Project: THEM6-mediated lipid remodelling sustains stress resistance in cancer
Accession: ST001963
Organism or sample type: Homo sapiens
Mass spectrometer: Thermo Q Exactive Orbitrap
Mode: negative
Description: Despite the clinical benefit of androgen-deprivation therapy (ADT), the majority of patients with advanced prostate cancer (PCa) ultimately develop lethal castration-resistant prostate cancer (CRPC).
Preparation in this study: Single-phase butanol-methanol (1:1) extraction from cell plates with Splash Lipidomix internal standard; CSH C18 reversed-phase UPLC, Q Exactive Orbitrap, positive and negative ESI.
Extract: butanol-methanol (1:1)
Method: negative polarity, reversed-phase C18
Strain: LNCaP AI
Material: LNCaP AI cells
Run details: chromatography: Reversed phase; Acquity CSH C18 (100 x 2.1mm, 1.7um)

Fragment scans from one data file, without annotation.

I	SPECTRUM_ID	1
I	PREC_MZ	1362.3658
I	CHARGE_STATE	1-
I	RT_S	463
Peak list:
300.8669 <1000>
318.8767 <952>
336.8861 <805>
216.9287 <201>
764.4897 <114>
444.0448 <111>
485.8385 <101>
$$$$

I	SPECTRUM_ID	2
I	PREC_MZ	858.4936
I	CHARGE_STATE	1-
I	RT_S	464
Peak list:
255.2333 <1000>
152.9963 <636>
673.4839 <562>
391.2261 <470>
281.2482 <449>
78.9588 <241>
760.5180 <206>
409.2354 <186>
417.2367 <53>
255.2729 <48>
$$$$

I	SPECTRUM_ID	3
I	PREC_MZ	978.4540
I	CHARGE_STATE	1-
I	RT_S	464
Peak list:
782.4982 <1000>
255.2323 <834>
760.5115 <800>
673.4868 <518>
281.2483 <479>
391.2268 <397>
152.9961 <226>
78.9590 <120>
282.9579 <111>
221.2631 <106>
$$$$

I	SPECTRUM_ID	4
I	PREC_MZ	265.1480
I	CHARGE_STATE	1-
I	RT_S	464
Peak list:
265.1482 <1000>
96.9602 <338>
108.8936 <9>
123.1003 <9>
249.1139 <9>
$$$$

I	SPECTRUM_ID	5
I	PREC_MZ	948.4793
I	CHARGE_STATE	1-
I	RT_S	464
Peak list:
198.9182 <1000>
96.9698 <834>
216.9293 <736>
78.9586 <134>
765.5446 <100>
774.0543 <91>
679.5999 <79>
146.8257 <73>
449.0515 <73>
185.2286 <71>
$$$$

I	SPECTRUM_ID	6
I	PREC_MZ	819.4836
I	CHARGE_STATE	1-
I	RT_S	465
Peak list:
255.2336 <1000>
721.5065 <426>
152.9955 <73>
227.2018 <71>
171.0071 <50>
465.2670 <48>
391.2281 <43>
817.2980 <42>
391.8608 <38>
215.8759 <37>
$$$$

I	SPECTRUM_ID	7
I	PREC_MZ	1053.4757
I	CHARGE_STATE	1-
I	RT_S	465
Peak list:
835.5378 <1000>
283.2644 <161>
253.2180 <93>
241.0130 <78>
419.2629 <54>
152.9955 <43>
225.8738 <39>
171.8161 <39>
$$$$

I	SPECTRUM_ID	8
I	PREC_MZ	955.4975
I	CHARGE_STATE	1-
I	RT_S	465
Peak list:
835.5374 <1000>
253.2179 <390>
283.2642 <320>
241.0125 <131>
152.9955 <126>
419.2589 <100>
657.4573 <89>
907.7343 <80>
838.6148 <78>
821.5535 <71>
$$$$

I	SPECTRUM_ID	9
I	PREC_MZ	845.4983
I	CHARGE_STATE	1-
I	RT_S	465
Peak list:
281.2490 <1000>
747.5221 <468>
255.2334 <336>
96.9602 <99>
152.9960 <79>
171.0070 <35>
748.5237 <30>
391.2260 <29>
483.2748 <27>
282.2520 <26>
$$$$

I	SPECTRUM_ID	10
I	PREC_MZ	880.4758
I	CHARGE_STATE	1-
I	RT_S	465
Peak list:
255.2330 <1000>
391.2266 <624>
152.9958 <425>
782.4990 <246>
78.9589 <190>
281.2491 <181>
673.4875 <157>
409.2358 <146>
320.0863 <134>
404.0583 <129>
$$$$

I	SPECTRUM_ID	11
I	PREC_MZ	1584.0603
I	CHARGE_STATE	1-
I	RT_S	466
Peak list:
835.5395 <1000>
283.2649 <161>
253.2169 <158>
241.0122 <134>
581.3037 <45>
152.9960 <37>
1048.5190 <37>
419.2553 <34>
223.0015 <28>
541.0054 <28>
$$$$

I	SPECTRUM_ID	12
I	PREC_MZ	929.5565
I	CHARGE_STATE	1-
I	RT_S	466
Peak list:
171.0069 <1000>
283.2651 <717>
96.9697 <627>
78.9588 <619>
929.5634 <487>
152.9959 <479>
281.2501 <179>
701.5193 <156>
229.1689 <140>
419.2607 <114>
$$$$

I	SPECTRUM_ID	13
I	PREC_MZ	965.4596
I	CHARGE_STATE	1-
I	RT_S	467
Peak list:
281.2491 <1000>
747.5213 <926>
255.2335 <316>
152.9957 <58>
867.4828 <41>
747.6559 <37>
391.2260 <34>
712.5393 <32>
264.2596 <29>
465.2640 <27>
$$$$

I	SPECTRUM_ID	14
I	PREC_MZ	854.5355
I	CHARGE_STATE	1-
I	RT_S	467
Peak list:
96.9698 <1000>
78.9589 <300>
612.5532 <27>
146.8963 <26>
271.0280 <26>
96.0524 <24>
$$$$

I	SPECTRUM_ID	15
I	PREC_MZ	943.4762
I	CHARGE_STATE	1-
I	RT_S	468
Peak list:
281.2492 <1000>
747.5258 <856>
255.2327 <339>
195.1067 <106>
488.0677 <94>
134.0903 <93>
87.0869 <86>
177.8695 <84>
$$$$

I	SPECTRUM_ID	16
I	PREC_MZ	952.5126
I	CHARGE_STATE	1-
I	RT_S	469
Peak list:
96.9697 <1000>
78.9588 <269>
176.9363 <144>
194.9468 <70>
854.5360 <23>
$$$$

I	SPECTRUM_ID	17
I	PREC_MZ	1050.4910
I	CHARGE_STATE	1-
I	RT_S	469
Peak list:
96.9697 <1000>
78.9588 <343>
194.9464 <212>
176.9363 <208>
854.5360 <52>
691.3984 <25>
85.0970 <23>
204.8225 <23>
188.0610 <21>
157.0755 <21>
$$$$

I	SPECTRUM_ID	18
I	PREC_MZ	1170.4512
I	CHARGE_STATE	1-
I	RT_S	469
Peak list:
216.9288 <1000>
198.9183 <650>
96.9698 <299>
314.9065 <88>
176.9368 <52>
276.7965 <48>
239.1262 <47>
470.0038 <45>
584.1141 <44>
94.8697 <41>
$$$$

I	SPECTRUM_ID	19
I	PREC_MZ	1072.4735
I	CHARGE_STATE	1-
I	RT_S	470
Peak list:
216.9289 <1000>
198.9181 <619>
96.9697 <541>
78.9587 <159>
215.0038 <46>
140.0321 <44>
255.0913 <43>
314.9064 <41>
473.4347 <39>
200.8760 <38>
$$$$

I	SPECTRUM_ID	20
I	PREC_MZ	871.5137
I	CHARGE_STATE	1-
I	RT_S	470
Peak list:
281.2491 <1000>
773.5386 <380>
152.9959 <71>
509.2880 <42>
96.9602 <41>
112.9858 <30>
282.2521 <27>
534.0804 <22>
87.8800 <21>
220.2574 <21>
$$$$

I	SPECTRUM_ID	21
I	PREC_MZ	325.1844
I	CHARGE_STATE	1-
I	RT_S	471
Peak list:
325.1848 <1000>
183.0123 <32>
273.8462 <9>
65.0915 <8>
51.0083 <8>
$$$$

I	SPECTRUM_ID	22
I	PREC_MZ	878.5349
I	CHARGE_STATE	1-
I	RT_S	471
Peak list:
96.9698 <1000>
78.9589 <376>
519.0671 <119>
140.8466 <114>
305.9888 <99>
108.8581 <89>
$$$$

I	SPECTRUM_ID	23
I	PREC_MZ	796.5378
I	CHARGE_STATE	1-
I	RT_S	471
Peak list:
96.9697 <1000>
78.9588 <285>
96.9605 <148>
$$$$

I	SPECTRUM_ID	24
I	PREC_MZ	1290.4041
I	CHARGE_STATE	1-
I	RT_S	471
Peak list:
300.8663 <1000>
318.8769 <850>
336.8878 <789>
216.9284 <193>
198.9185 <150>
540.4014 <112>
630.6348 <111>
263.9407 <103>
744.7433 <103>
111.8923 <102>
$$$$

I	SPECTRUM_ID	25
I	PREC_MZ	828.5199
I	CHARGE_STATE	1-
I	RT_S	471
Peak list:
96.9697 <1000>
78.9589 <288>
255.2337 <29>
$$$$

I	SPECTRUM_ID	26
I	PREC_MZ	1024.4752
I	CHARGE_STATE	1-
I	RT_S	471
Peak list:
96.9697 <1000>
78.9589 <292>
194.9469 <256>
176.9361 <236>
828.5211 <140>
325.1834 <30>
$$$$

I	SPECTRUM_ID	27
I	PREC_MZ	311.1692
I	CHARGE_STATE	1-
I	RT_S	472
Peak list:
311.1695 <1000>
183.0127 <16>
136.1092 <8>
229.9865 <7>
$$$$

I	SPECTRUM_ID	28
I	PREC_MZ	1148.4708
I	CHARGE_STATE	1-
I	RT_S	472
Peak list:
96.9697 <1000>
194.9464 <430>
176.9364 <140>
795.2374 <124>
316.0224 <114>
356.6638 <114>
242.0060 <111>
114.0626 <109>
106.0518 <106>
106.9242 <104>
$$$$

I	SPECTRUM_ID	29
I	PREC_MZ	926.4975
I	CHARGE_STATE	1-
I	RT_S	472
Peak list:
96.9697 <1000>
78.9589 <265>
176.9364 <210>
194.9468 <130>
$$$$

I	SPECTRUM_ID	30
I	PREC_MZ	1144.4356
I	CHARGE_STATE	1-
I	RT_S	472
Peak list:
216.9288 <1000>
198.9183 <599>
96.9697 <364>
314.9062 <137>
216.9084 <43>
194.9465 <41>
176.9357 <38>
499.2499 <26>
563.3834 <25>
524.6395 <23>
$$$$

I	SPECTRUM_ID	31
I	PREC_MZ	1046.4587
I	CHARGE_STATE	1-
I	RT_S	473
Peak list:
216.9290 <1000>
198.9183 <690>
96.9695 <493>
78.9590 <194>
176.9364 <66>
314.9058 <60>
630.6547 <36>
194.9460 <36>
541.6659 <34>
442.1273 <32>
$$$$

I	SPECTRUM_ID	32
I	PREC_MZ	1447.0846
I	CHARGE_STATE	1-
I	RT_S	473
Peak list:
747.5222 <1000>
281.2490 <841>
255.2332 <244>
253.2168 <85>
1251.3778 <50>
125.9676 <44>
152.9942 <43>
$$$$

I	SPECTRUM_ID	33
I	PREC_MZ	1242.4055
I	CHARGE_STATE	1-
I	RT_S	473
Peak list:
216.9286 <1000>
198.9185 <374>
314.9054 <238>
96.9697 <236>
932.8183 <57>
989.6879 <51>
700.7512 <45>
424.2640 <45>
650.3422 <45>
86.0503 <36>
$$$$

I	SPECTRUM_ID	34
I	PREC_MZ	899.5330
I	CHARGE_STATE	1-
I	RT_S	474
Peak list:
96.9698 <1000>
78.9588 <214>
689.5612 <136>
801.5574 <121>
305.2492 <101>
295.2645 <57>
176.9358 <56>
194.9477 <52>
241.0124 <47>
540.8430 <38>
$$$$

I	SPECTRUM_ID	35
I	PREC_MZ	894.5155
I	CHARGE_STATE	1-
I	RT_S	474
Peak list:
96.9697 <1000>
176.9366 <383>
194.9475 <237>
78.9588 <207>
358.1431 <32>
548.4860 <32>
320.3910 <32>
152.0131 <30>
87.8799 <30>
75.0095 <27>
$$$$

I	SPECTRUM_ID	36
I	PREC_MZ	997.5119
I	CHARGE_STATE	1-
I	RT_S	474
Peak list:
96.9696 <1000>
801.5560 <325>
78.9587 <255>
689.5657 <150>
297.1551 <106>
516.5834 <80>
194.9476 <78>
185.9233 <74>
394.9479 <68>
196.8885 <67>
$$$$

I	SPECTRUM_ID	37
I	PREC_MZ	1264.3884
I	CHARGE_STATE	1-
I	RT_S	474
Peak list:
318.8770 <1000>
336.8898 <783>
300.8663 <774>
216.9288 <337>
198.9183 <270>
300.8371 <94>
1203.1406 <90>
98.1267 <68>
96.9699 <65>
$$$$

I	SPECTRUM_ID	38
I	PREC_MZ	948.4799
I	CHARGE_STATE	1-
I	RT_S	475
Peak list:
198.9181 <1000>
96.9698 <771>
216.9288 <648>
78.9589 <397>
696.5806 <69>
596.1219 <59>
362.9492 <56>
94.0311 <50>
$$$$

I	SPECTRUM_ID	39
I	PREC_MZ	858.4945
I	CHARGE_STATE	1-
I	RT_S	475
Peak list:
283.2650 <1000>
673.4852 <585>
152.9964 <501>
419.2577 <441>
253.2193 <253>
78.9589 <147>
115.9212 <113>
760.5186 <92>
255.2334 <69>
626.6143 <68>
$$$$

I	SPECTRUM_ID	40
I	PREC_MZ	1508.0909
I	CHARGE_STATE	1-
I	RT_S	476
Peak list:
253.2175 <1000>
716.5270 <593>
255.2330 <181>
1377.0797 <101>
179.1394 <86>
157.9342 <81>
170.3006 <81>
$$$$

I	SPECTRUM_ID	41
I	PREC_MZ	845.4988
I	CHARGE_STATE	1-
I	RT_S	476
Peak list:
281.2491 <1000>
747.5214 <573>
255.2335 <368>
305.2488 <272>
253.2182 <144>
377.2468 <135>
96.9603 <114>
241.0126 <97>
748.5262 <53>
112.9859 <49>
$$$$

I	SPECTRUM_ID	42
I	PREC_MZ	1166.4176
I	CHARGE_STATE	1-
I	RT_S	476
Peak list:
300.8656 <1000>
318.8781 <976>
216.9287 <563>
336.8885 <519>
198.9192 <185>
96.9695 <167>
990.0248 <141>
323.3189 <133>
496.6601 <124>
947.0601 <119>
$$$$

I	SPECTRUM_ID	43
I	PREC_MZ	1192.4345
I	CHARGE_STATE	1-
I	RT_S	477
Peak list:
318.8761 <1000>
300.8669 <664>
336.8876 <562>
216.9284 <273>
198.9184 <222>
301.9510 <155>
712.8167 <149>
96.9696 <141>
329.2009 <136>
123.1233 <129>
$$$$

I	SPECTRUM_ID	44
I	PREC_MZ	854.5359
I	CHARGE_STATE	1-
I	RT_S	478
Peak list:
96.9698 <1000>
78.9589 <276>
281.2492 <20>
$$$$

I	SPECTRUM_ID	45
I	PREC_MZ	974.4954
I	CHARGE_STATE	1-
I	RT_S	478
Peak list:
198.9184 <1000>
96.9696 <829>
216.9287 <567>
78.9589 <405>
817.7628 <99>
512.9506 <97>
79.9717 <91>
345.8704 <85>
110.8523 <77>
112.9338 <77>
$$$$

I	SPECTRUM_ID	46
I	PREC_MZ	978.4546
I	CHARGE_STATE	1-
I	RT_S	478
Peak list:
782.5006 <1000>
96.9698 <839>
760.5162 <710>
148.9699 <561>
78.9590 <535>
428.8741 <453>
519.9165 <433>
$$$$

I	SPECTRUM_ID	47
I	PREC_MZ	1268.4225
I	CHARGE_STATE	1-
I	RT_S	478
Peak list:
216.9286 <1000>
198.9187 <500>
96.9697 <287>
314.9067 <241>
194.9467 <69>
699.1877 <50>
490.5970 <47>
511.0143 <46>
299.9806 <44>
849.3564 <44>
$$$$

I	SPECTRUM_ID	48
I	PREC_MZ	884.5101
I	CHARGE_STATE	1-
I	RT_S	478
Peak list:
699.4990 <1000>
283.2649 <888>
152.9964 <755>
419.2574 <344>
279.2338 <271>
281.2500 <235>
309.2805 <196>
78.9589 <183>
786.5285 <166>
447.8057 <148>
$$$$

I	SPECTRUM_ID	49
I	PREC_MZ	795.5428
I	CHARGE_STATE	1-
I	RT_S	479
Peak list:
255.2335 <1000>
795.5458 <967>
377.2470 <713>
241.0125 <383>
96.9698 <219>
78.9589 <205>
539.3013 <205>
223.0013 <64>
590.1911 <38>
148.8437 <38>
$$$$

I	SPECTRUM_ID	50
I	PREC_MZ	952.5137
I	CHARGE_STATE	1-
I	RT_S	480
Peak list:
96.9697 <1000>
78.9588 <249>
176.9363 <166>
194.9467 <111>
854.5369 <33>
$$$$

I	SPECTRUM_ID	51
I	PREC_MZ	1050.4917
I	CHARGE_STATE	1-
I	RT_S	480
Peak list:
96.9697 <1000>
78.9588 <293>
176.9363 <195>
194.9468 <195>
854.5330 <124>
$$$$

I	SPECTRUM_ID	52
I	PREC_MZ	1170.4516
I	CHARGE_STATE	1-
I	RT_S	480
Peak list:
216.9286 <1000>
198.9182 <498>
96.9696 <354>
314.9054 <159>
176.9362 <84>
194.9464 <60>
526.2550 <21>
$$$$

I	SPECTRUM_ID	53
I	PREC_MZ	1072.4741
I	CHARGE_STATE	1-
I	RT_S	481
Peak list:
216.9288 <1000>
198.9183 <716>
96.9697 <518>
78.9588 <272>
176.9357 <52>
314.9062 <45>
194.9476 <43>
296.8957 <27>
736.1396 <26>
276.8279 <23>
$$$$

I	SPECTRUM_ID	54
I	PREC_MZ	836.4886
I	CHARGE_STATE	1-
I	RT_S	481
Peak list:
303.2337 <1000>
255.2336 <595>
738.5121 <313>
283.2646 <105>
152.9962 <77>
78.9589 <73>
452.2780 <71>
281.2483 <68>
259.2426 <66>
140.0119 <37>
$$$$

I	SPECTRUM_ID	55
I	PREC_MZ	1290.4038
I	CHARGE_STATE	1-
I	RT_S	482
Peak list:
318.8775 <1000>
336.8872 <716>
300.8674 <666>
216.9285 <333>
198.9182 <112>
96.9697 <95>
848.2393 <83>
586.5856 <75>
413.1473 <70>
627.7206 <70>
$$$$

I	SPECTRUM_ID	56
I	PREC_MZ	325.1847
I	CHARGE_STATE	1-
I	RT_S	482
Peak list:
325.1849 <1000>
183.0124 <28>
155.1466 <9>
291.7514 <8>
185.1126 <7>
73.9231 <7>
98.9011 <6>
50.9741 <5>
$$$$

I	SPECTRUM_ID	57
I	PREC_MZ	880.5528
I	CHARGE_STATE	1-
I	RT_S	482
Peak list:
96.9698 <1000>
78.9589 <289>
453.6719 <34>
201.9599 <31>
$$$$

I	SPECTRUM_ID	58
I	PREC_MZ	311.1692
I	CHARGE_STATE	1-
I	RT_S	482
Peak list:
311.1694 <1000>
183.0126 <11>
139.9371 <6>
100.0799 <5>
$$$$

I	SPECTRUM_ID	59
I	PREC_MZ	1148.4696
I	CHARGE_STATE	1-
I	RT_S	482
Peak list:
96.9696 <1000>
194.9471 <481>
854.5391 <451>
176.9362 <198>
535.6398 <125>
1057.9159 <115>
496.9894 <111>
81.9719 <111>
215.0755 <103>
272.7383 <102>
$$$$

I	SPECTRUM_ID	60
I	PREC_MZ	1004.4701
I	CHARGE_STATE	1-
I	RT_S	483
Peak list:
808.5212 <1000>
283.2651 <368>
699.4990 <364>
470.7100 <226>
509.5975 <219>
246.0138 <217>
786.5303 <215>
285.0701 <213>
766.2556 <203>
533.3720 <201>
$$$$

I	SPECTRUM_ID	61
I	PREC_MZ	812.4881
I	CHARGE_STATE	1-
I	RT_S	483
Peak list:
281.2493 <1000>
253.2177 <891>
714.5098 <289>
307.2657 <178>
152.9965 <157>
309.2819 <117>
78.9590 <114>
725.5142 <89>
96.9697 <68>
417.2415 <65>
$$$$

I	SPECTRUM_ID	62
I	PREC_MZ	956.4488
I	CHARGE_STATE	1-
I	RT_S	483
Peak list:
303.2325 <1000>
738.5098 <533>
858.4672 <288>
96.9696 <274>
686.0659 <156>
396.4181 <125>
147.1430 <111>
$$$$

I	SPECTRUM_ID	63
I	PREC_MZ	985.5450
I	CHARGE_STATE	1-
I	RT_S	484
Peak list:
887.5665 <1000>
96.9603 <217>
283.2657 <196>
305.2490 <168>
241.0123 <165>
176.9822 <120>
760.4105 <117>
222.2529 <115>
616.7628 <112>
678.1572 <110>
$$$$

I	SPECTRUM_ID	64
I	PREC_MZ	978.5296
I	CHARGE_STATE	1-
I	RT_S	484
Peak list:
96.9697 <1000>
78.9589 <305>
176.9367 <170>
194.9461 <77>
956.7585 <44>
639.7104 <43>
412.1919 <38>
87.8860 <36>
70.0374 <33>
$$$$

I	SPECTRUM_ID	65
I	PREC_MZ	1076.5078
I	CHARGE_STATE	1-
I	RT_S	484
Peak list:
96.9697 <1000>
78.9589 <373>
176.9354 <284>
880.5542 <143>
194.9471 <137>
1040.9867 <39>
176.9217 <38>
531.3063 <36>
152.8039 <32>
189.1495 <31>
$$$$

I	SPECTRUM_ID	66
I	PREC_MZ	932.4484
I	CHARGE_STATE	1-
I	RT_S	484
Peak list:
281.2492 <1000>
253.2176 <759>
714.5089 <465>
834.4771 <386>
96.9699 <258>
198.9183 <103>
769.4823 <61>
291.1993 <60>
877.0218 <59>
170.0876 <59>
$$$$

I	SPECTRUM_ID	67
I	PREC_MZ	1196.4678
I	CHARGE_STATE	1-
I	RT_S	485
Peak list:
216.9288 <1000>
198.9183 <762>
96.9697 <461>
194.9457 <112>
729.6802 <102>
314.9036 <98>
291.7217 <90>
155.2013 <87>
308.3833 <84>
744.5301 <83>
$$$$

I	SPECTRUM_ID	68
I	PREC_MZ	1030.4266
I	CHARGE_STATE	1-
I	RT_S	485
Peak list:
216.9286 <1000>
834.4733 <883>
281.2480 <868>
714.5114 <811>
253.2170 <766>
942.8189 <229>
198.9179 <217>
521.6904 <202>
240.2120 <192>
204.0382 <189>
$$$$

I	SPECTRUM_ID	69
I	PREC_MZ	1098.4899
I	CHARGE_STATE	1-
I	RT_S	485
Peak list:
216.9282 <1000>
198.9184 <571>
96.9697 <498>
78.9588 <388>
1019.3381 <101>
303.2033 <94>
450.1201 <91>
499.4012 <88>
787.2169 <87>
469.5584 <86>
$$$$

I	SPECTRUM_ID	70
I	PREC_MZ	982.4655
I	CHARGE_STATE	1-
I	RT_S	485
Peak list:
303.2319 <1000>
764.5267 <607>
884.4838 <478>
96.9696 <474>
281.2493 <387>
198.9182 <166>
279.2326 <129>
78.9590 <128>
862.5477 <124>
227.8952 <105>
$$$$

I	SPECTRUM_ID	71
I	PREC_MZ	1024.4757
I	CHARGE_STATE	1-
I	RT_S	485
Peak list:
96.9698 <1000>
194.9465 <362>
176.9369 <184>
78.9587 <144>
828.5186 <122>
228.8899 <98>
436.9499 <89>
72.0983 <76>
84.0447 <72>
$$$$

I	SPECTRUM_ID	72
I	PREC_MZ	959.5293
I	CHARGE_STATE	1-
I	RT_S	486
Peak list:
861.5558 <1000>
279.2322 <413>
96.9603 <368>
283.2649 <210>
241.0140 <135>
646.7971 <126>
729.6688 <116>
370.7755 <107>
592.5764 <97>
276.9740 <93>
$$$$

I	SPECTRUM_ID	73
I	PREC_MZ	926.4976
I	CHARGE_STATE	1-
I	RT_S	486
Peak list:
96.9697 <1000>
78.9588 <215>
176.9359 <175>
707.0803 <57>
194.9465 <50>
425.1639 <49>
314.9636 <49>
838.6096 <48>
84.9349 <45>
280.8959 <44>
$$$$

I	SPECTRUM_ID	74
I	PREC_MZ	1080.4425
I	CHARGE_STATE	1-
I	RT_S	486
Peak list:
303.2329 <1000>
884.4882 <784>
862.5541 <557>
764.5280 <458>
216.9293 <417>
96.9697 <372>
281.2493 <252>
198.9178 <192>
78.9588 <162>
164.2141 <117>
$$$$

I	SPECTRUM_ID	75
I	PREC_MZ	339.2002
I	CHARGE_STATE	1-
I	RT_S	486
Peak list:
339.2003 <1000>
335.2427 <26>
153.9063 <23>
108.8484 <22>
140.0376 <21>
50.8965 <16>
$$$$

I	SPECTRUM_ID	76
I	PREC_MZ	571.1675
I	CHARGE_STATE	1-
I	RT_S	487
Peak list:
473.1909 <1000>
474.1930 <53>
491.1986 <37>
534.0219 <33>
553.7790 <32>
528.6652 <31>
394.1157 <29>
196.2528 <27>
72.9791 <25>
88.1137 <25>
$$$$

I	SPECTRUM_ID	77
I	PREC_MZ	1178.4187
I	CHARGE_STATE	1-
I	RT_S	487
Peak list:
884.4891 <1000>
216.9287 <450>
1128.4271 <249>
178.7990 <238>
796.5562 <230>
388.3869 <229>
464.0894 <221>
1114.5444 <219>
525.2599 <208>
96.9698 <203>
$$$$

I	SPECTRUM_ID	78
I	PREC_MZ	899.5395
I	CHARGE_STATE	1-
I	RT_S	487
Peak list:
309.2809 <1000>
281.2494 <792>
96.9602 <321>
801.5649 <315>
831.5664 <72>
888.6928 <64>
119.0178 <60>
$$$$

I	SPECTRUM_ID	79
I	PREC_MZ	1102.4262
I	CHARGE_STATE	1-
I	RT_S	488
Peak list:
303.2327 <1000>
281.2500 <809>
764.5257 <708>
109.0429 <511>
615.5694 <460>
111.9959 <418>
440.1056 <415>
162.1612 <398>
162.9040 <374>
$$$$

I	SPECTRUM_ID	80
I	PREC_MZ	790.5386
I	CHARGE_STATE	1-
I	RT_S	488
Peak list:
329.2497 <1000>
281.2493 <880>
253.2170 <246>
241.2174 <230>
730.5439 <128>
269.2490 <95>
790.5429 <91>
414.4032 <66>
59.0479 <64>
467.3777 <61>
$$$$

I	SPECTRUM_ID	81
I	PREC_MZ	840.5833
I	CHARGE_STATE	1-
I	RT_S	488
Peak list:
291.2347 <1000>
281.2493 <386>
272.2344 <304>
209.2680 <288>
156.9409 <268>
162.9203 <266>
267.7063 <265>
59.9716 <195>
$$$$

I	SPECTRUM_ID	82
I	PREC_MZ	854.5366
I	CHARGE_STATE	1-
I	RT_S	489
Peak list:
96.9697 <1000>
78.9588 <311>
$$$$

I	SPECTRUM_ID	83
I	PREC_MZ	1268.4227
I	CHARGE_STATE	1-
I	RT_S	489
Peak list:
216.9289 <1000>
198.9181 <370>
314.9058 <269>
96.9697 <243>
194.9480 <98>
471.1279 <59>
380.3482 <56>
127.0079 <54>
$$$$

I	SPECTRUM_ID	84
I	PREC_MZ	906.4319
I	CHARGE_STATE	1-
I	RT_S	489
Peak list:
253.2174 <1000>
96.9699 <479>
688.4902 <227>
255.2340 <179>
78.9588 <173>
849.6636 <165>
176.1797 <128>
217.0694 <128>
246.8774 <124>
$$$$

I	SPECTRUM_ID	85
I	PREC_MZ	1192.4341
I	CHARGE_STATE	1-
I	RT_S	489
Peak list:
318.8765 <1000>
300.8658 <899>
336.8874 <312>
198.9194 <209>
216.9288 <167>
1062.7744 <161>
96.9701 <145>
521.8898 <138>
101.0555 <136>
391.3608 <133>
$$$$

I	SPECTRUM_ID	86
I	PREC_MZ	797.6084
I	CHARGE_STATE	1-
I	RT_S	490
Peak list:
288.2932 <1000>
241.2178 <349>
737.5864 <201>
466.2955 <34>
168.0435 <30>
289.2971 <28>
287.2885 <25>
$$$$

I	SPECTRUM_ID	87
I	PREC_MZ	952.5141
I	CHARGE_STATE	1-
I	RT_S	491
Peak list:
96.9697 <1000>
78.9588 <253>
176.9362 <191>
194.9465 <116>
$$$$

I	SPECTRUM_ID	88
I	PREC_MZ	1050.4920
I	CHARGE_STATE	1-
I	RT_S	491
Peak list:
96.9697 <1000>
78.9588 <338>
194.9466 <240>
176.9365 <210>
854.5367 <174>
155.1275 <21>
$$$$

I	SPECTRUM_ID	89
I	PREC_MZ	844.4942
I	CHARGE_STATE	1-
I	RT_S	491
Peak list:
327.2337 <1000>
283.2438 <479>
746.5177 <475>
436.2856 <242>
418.2732 <148>
96.9696 <135>
229.1961 <66>
140.0121 <62>
196.0395 <48>
78.9590 <47>
$$$$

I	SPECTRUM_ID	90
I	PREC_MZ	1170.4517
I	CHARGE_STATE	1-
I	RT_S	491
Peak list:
216.9286 <1000>
198.9182 <614>
96.9698 <477>
314.9068 <182>
176.9362 <79>
296.8926 <57>
935.9346 <53>
514.9094 <47>
397.2048 <46>
160.9345 <44>
$$$$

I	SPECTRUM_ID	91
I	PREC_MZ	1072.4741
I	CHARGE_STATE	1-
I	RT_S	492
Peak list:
216.9288 <1000>
198.9182 <744>
96.9699 <424>
78.9587 <211>
868.7580 <55>
176.9358 <49>
393.9664 <48>
521.2433 <48>
497.6010 <44>
140.9170 <39>
$$$$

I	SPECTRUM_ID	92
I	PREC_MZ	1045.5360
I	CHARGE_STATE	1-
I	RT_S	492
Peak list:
96.9699 <1000>
78.9587 <373>
194.9469 <225>
176.9364 <202>
849.5753 <86>
542.8823 <63>
869.4833 <49>
159.9355 <47>
650.7530 <45>
392.9956 <44>
$$$$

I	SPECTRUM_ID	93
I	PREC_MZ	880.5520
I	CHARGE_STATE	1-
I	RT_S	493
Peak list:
96.9697 <1000>
78.9589 <344>
287.2521 <20>
$$$$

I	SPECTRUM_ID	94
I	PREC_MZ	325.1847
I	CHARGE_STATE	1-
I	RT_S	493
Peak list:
325.1849 <1000>
183.0122 <36>
87.8830 <9>
148.1459 <9>
73.0043 <8>
$$$$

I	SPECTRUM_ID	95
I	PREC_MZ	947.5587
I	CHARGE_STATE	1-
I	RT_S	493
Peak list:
96.9697 <1000>
176.9366 <174>
78.9588 <173>
194.9469 <170>
849.5689 <76>
884.4279 <48>
760.5568 <44>
549.9586 <44>
544.0880 <43>
604.7925 <42>
$$$$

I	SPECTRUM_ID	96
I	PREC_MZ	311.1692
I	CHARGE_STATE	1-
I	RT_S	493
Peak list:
311.1694 <1000>
91.3245 <25>
183.0121 <11>
275.9405 <7>
$$$$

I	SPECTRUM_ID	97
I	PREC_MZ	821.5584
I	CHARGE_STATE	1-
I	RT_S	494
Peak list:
821.5616 <1000>
253.2176 <797>
405.2774 <660>
241.0124 <353>
567.3378 <81>
78.9587 <72>
551.0417 <54>
97.9114 <51>
391.1263 <51>
79.0918 <46>
$$$$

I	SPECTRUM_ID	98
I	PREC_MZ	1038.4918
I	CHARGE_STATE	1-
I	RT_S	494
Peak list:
96.9698 <1000>
78.9587 <374>
176.9361 <279>
194.9457 <259>
842.5361 <121>
334.7472 <64>
709.0983 <62>
777.9724 <59>
160.1585 <56>
$$$$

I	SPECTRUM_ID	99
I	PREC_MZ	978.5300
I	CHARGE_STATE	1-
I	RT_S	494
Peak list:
96.9697 <1000>
78.9588 <299>
176.9364 <104>
194.9472 <55>
940.5739 <29>
631.3909 <29>
508.3428 <27>
797.8054 <27>
295.7988 <26>
708.2202 <25>
$$$$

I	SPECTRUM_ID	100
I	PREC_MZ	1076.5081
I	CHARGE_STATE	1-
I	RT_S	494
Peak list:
96.9697 <1000>
78.9588 <276>
176.9361 <260>
194.9462 <206>
880.5574 <140>
388.1656 <40>
459.4735 <36>
1064.3796 <35>
130.1087 <29>
99.9812 <27>
$$$$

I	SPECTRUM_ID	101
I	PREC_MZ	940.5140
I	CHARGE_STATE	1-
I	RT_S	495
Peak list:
96.9697 <1000>
78.9587 <264>
194.9470 <180>
176.9361 <169>
710.7141 <46>
535.6796 <42>
777.2151 <42>
750.2297 <39>
$$$$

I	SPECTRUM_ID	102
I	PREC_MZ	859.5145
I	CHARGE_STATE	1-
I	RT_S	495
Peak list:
761.5378 <1000>
295.2644 <965>
281.2491 <673>
255.2341 <330>
269.2494 <273>
152.9961 <164>
96.9600 <143>
483.2719 <42>
586.0191 <34>
391.2308 <33>
$$$$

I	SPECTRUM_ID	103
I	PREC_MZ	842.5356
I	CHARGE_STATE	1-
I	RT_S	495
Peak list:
96.9697 <1000>
78.9589 <290>
811.4778 <31>
556.2305 <26>
182.0011 <24>
123.1064 <22>
59.9369 <21>
$$$$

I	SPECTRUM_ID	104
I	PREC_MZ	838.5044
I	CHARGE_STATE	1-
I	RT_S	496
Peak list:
279.2334 <1000>
281.2489 <449>
740.5249 <242>
309.2809 <71>
152.9960 <68>
78.9587 <61>
140.0124 <27>
751.5309 <25>
96.9699 <23>
305.2475 <23>
$$$$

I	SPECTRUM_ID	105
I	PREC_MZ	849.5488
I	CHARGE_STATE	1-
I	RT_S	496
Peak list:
96.9698 <1000>
283.2643 <240>
849.5550 <235>
267.2345 <213>
241.0126 <185>
78.9587 <178>
788.7449 <135>
692.2958 <115>
556.9041 <115>
87.8858 <105>
$$$$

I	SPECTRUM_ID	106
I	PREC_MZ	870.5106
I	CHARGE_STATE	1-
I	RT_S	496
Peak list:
327.2328 <1000>
772.5332 <456>
462.3017 <406>
283.2438 <351>
91.0252 <97>
138.8566 <92>
82.9396 <78>
$$$$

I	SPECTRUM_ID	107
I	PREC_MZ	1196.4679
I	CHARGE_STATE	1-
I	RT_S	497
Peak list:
216.9289 <1000>
198.9188 <762>
96.9696 <591>
534.8068 <135>
155.1600 <121>
92.0895 <108>
$$$$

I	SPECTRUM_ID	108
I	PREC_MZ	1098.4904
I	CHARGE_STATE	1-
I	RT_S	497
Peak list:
216.9286 <1000>
198.9180 <637>
96.9699 <279>
78.9588 <155>
682.9827 <146>
543.2808 <138>
463.8765 <127>
265.2509 <127>
663.8297 <126>
359.2906 <121>
$$$$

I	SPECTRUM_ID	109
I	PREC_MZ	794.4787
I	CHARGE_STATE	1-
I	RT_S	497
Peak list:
277.2171 <1000>
696.5032 <155>
408.2498 <151>
449.2411 <134>
549.5823 <132>
93.1091 <125>
194.1400 <124>
147.0852 <106>
96.9681 <99>
$$$$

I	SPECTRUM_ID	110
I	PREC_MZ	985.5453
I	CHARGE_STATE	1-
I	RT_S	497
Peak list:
887.5710 <1000>
305.2492 <442>
283.2647 <431>
96.9602 <274>
241.0126 <271>
581.3120 <102>
419.2589 <94>
152.9960 <88>
78.9588 <75>
223.0012 <62>
$$$$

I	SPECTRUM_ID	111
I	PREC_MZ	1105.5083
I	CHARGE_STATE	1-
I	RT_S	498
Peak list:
887.5712 <1000>
305.2497 <261>
283.2647 <185>
241.0128 <162>
419.2576 <101>
581.3116 <71>
152.9961 <63>
223.0018 <43>
78.9588 <39>
297.0408 <37>
$$$$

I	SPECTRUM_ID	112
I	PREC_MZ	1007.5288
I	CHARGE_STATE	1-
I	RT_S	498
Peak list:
887.5710 <1000>
305.2495 <419>
283.2648 <321>
241.0124 <294>
152.9963 <118>
419.2575 <98>
581.3119 <97>
78.9587 <85>
223.0015 <64>
888.5776 <62>
$$$$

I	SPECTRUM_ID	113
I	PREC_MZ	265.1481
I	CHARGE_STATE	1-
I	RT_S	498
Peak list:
265.1483 <1000>
96.9601 <263>
162.1702 <8>
134.0551 <8>
$$$$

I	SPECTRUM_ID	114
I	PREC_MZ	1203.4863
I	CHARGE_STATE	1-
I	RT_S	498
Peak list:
887.5691 <1000>
305.2494 <129>
283.2654 <94>
241.0132 <63>
419.2562 <40>
1183.8290 <33>
581.3167 <32>
330.2076 <29>
267.9859 <26>
85.8742 <23>
$$$$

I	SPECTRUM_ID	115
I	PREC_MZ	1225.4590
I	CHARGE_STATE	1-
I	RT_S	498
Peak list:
887.5715 <1000>
305.2495 <279>
283.2652 <219>
581.3105 <130>
241.0118 <119>
419.2552 <50>
219.1104 <33>
895.6144 <33>
399.9452 <29>
98.9319 <25>
$$$$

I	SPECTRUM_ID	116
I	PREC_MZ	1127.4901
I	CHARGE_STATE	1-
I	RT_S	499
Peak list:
887.5728 <1000>
305.2490 <290>
283.2645 <269>
241.0125 <165>
419.2616 <66>
742.9888 <53>
119.9327 <47>
297.2546 <44>
686.7639 <43>
504.2976 <42>
$$$$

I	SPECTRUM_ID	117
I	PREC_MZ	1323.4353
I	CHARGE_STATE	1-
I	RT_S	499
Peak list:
887.5728 <1000>
241.0116 <146>
305.2504 <65>
1050.1018 <49>
763.5959 <47>
542.3702 <46>
183.1200 <40>
173.0250 <39>
150.9518 <37>
$$$$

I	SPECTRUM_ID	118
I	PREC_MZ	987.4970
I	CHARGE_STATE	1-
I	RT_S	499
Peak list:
889.5756 <1000>
283.2646 <442>
305.2485 <359>
987.4998 <334>
96.9601 <276>
888.5710 <250>
241.0123 <213>
78.9588 <193>
306.2516 <111>
179.8921 <110>
$$$$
